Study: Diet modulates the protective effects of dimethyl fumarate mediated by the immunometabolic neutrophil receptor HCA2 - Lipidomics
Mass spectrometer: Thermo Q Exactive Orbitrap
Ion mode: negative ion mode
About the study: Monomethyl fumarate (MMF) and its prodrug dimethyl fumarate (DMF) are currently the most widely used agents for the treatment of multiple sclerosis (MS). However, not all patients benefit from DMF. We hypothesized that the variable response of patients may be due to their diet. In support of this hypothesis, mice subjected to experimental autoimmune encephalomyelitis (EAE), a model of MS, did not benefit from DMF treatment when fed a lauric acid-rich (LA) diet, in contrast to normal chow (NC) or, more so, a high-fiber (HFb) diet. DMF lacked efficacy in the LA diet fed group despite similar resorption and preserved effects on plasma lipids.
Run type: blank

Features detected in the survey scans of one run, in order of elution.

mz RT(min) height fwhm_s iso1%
889.830 24.95 2.2e4 43 -
865.840 24.95 2.2e4 18 -
924.789 24.95 2.2e4 12 -
1212.107 24.95 1.4e4 12 -
1352.151 25.00 2.6e4 94 -
692.875 25.00 2.0e4 13 -
869.850 25.00 2.0e4 19 -
502.849 25.00 1.9e4 26 -
498.143 25.00 1.8e4 12 -
718.832 25.00 1.7e4 26 -
1072.780 25.00 1.4e4 12 -
1223.026 25.02 2.5e4 137 -
632.926 25.02 2.3e4 353 -
1472.734 25.02 2.2e4 19 -
1001.814 25.04 2.5e4 92 -
1030.821 25.04 2.4e4 23 -
1567.973 25.04 2.1e4 14 -
1088.779 25.04 1.9e4 11 -
1109.029 25.04 1.8e4 11 -
1075.804 25.04 1.7e4 7 -
456.911 25.04 1.4e4 13 -
1050.832 25.04 1.4e4 14 -
566.131 25.07 2.7e4 274 -
700.913 25.07 1.9e4 48 -
714.929 25.09 2.6e4 385 -
564.938 25.09 2.0e4 45 -
752.461 25.09 1.8e4 11 -
768.900 25.09 1.5e4 9 -
1201.790 25.11 2.2e4 37 96
702.877 25.11 1.9e4 18 -
497.168 25.11 1.7e4 16 -
759.061 25.11 1.7e4 12 -
906.830 25.11 1.5e4 13 -
634.889 25.15 2.4e4 11 -
672.862 25.15 1.9e4 46 -
770.094 25.15 1.7e4 16 -
906.069 25.15 1.7e4 15 -
1557.393 25.18 2.3e4 23 -
1966.940 25.18 2.3e4 23 -
511.886 25.18 2.2e4 7 -
1032.815 25.18 2.1e4 67 -
918.891 25.18 2.0e4 14 -
1279.086 25.18 1.9e4 15 -
1298.087 25.18 1.8e4 11 -
634.118 25.18 1.8e4 23 -
1529.362 25.20 2.8e4 70 -
702.106 25.20 2.3e4 112 -
699.481 25.20 2.0e4 16 -
869.087 25.20 1.9e4 12 -
1394.718 25.23 2.4e4 19 -
797.851 25.23 2.3e4 25 -
1548.365 25.23 2.3e4 32 -
1409.213 25.25 2.7e4 40 73
1215.803 25.25 2.6e4 26 -
1023.805 25.25 2.4e4 16 -
957.818 25.25 2.2e4 25 -
1182.723 25.25 2.2e4 19 -
1166.990 25.25 1.9e4 11 -
873.621 25.25 1.8e4 7 -
503.883 25.27 2.7e4 184 -
707.429 25.27 2.7e4 18 -
1493.306 25.27 2.6e4 41 -
366.906 25.27 2.5e4 15 -
1380.182 25.27 2.4e4 38 -
1251.055 25.27 2.4e4 60 -
669.369 25.27 2.3e4 22 -
551.785 25.27 2.3e4 19 -
752.461 25.27 2.2e4 22 -
1114.736 25.27 2.2e4 19 -
687.761 25.27 2.1e4 26 -
910.678 25.27 2.1e4 12 -
393.172 25.27 2.1e4 193 -
537.769 25.27 2.0e4 14 -
756.505 25.27 1.9e4 19 -
838.081 25.30 2.5e4 149 -
460.331 25.30 2.5e4 94 -
1463.268 25.30 2.4e4 15 96
1667.966 25.30 2.3e4 15 -
855.618 25.30 2.2e4 18 -
1109.898 25.30 2.2e4 34 -
1363.183 25.30 1.8e4 8 -
756.541 25.32 2.1e4 15 -
605.757 25.32 2.0e4 12 -
788.815 25.32 1.7e4 10 -
987.070 25.34 2.3e4 67 -
1109.028 25.34 1.9e4 22 -
786.820 25.36 2.3e4 63 -
1174.789 25.36 2.2e4 19 -
1391.214 25.36 2.1e4 43 -
1050.832 25.36 1.9e4 34 -
918.891 25.36 1.7e4 10 -
351.135 25.36 1.4e4 16 -
690.414 25.39 2.6e4 18 -
624.805 25.39 2.6e4 29 -
1767.956 25.39 2.5e4 119 -
1486.753 25.39 2.5e4 40 -
1041.808 25.39 2.2e4 10 -
685.866 25.39 2.2e4 40 -
1267.166 25.41 2.5e4 23 -
1325.116 25.41 2.3e4 56 -
672.907 25.41 2.0e4 63 -
1028.788 25.41 2.0e4 25 -
963.024 25.41 1.9e4 23 -
718.832 25.41 1.8e4 12 -
1218.786 25.43 2.5e4 53 -
933.826 25.43 2.3e4 25 -
1192.758 25.43 2.1e4 19 -
992.776 25.43 2.1e4 17 -
353.201 25.43 2.1e4 15 -
767.869 25.43 2.0e4 70 -
1279.088 25.45 2.6e4 40 -
497.168 25.45 2.0e4 15 -
1003.787 25.45 1.9e4 7 -
827.586 25.45 1.7e4 7 -
1238.131 25.45 1.7e4 16 -
646.941 25.45 1.6e4 22 -
740.894 25.48 2.5e4 27 -
1274.757 25.48 2.1e4 12 -
1138.785 25.50 2.4e4 32 -
723.435 25.50 1.6e4 8 -
1147.817 25.52 2.4e4 11 -
379.157 25.52 2.2e4 36 -
480.955 25.52 2.2e4 323 -
632.925 25.52 2.1e4 8 -
845.589 25.52 2.0e4 19 -
700.913 25.52 1.5e4 28 -
1585.420 25.55 2.2e4 14 -
1419.248 25.55 2.1e4 11 -
801.863 25.55 2.1e4 23 -
604.873 25.55 2.1e4 93 -
976.847 25.55 2.0e4 13 -
770.093 25.55 1.9e4 36 -
1106.804 25.55 1.8e4 30 -
692.875 25.55 1.8e4 14 -
1381.179 25.55 1.8e4 22 -
488.829 25.55 1.7e4 8 -
1353.148 25.57 2.8e4 13 -
1005.826 25.57 2.8e4 22 -
1137.791 25.57 2.5e4 19 -
1058.771 25.57 2.4e4 14 -
1093.792 25.57 1.8e4 11 -
564.938 25.57 1.7e4 11 -
1194.996 25.60 2.7e4 158 -
679.398 25.60 2.6e4 78 -
991.811 25.60 2.3e4 23 -
1307.119 25.60 2.3e4 45 -
806.526 25.60 2.3e4 27 -
672.447 25.60 2.1e4 12 -
918.893 25.60 2.1e4 19 -
960.800 25.62 2.3e4 109 -
1100.798 25.62 2.1e4 11 -
1435.240 25.62 2.0e4 9 -
1168.787 25.62 1.7e4 14 -
1462.707 25.62 1.6e4 13 -
672.862 25.64 2.2e4 13 -
566.901 25.64 2.1e4 84 -
808.881 25.64 2.1e4 21 -
895.037 25.64 2.0e4 19 -
672.908 25.64 1.9e4 26 -
1522.336 25.64 1.8e4 9 -
1051.840 25.66 2.2e4 11 -
1107.806 25.66 2.1e4 14 -
908.861 25.66 2.0e4 37 -
756.836 25.66 1.9e4 11 -
650.845 25.66 1.5e4 8 -
1586.424 25.68 1.7e4 19 -
1022.800 25.70 2.6e4 56 -
808.839 25.70 2.0e4 18 -
1126.756 25.70 1.7e4 11 -
1163.805 25.73 2.2e4 18 -
1966.938 25.75 2.7e4 18 -
865.839 25.75 2.6e4 47 -
855.835 25.75 2.4e4 104 -
1260.744 25.75 2.4e4 16 -
835.857 25.75 2.2e4 18 -
1202.784 25.75 2.1e4 19 -
707.430 25.75 1.8e4 18 -
834.909 25.75 1.4e4 12 -
1030.819 25.78 2.6e4 15 -
790.523 25.78 2.3e4 23 -
1185.962 25.78 2.2e4 14 -
575.864 25.78 2.0e4 11 -
1354.762 25.78 1.9e4 13 -
1213.993 25.78 1.8e4 18 -
910.679 25.78 1.7e4 17 -
1250.710 25.78 1.6e4 15 -
1567.970 25.78 1.5e4 10 -
497.168 25.80 1.8e4 34 -
957.818 25.82 1.8e4 26 -
892.811 25.84 2.2e4 46 -
1039.819 25.87 2.7e4 35 -
876.869 25.87 1.8e4 37 -
1615.455 25.87 1.6e4 8 -
1296.804 25.89 2.7e4 78 -
808.881 25.89 2.4e4 58 -
821.500 25.89 2.4e4 55 -
827.586 25.89 2.0e4 26 -
797.851 25.89 1.9e4 7 -
456.910 25.89 1.7e4 11 -
1408.212 25.91 2.4e4 50 -
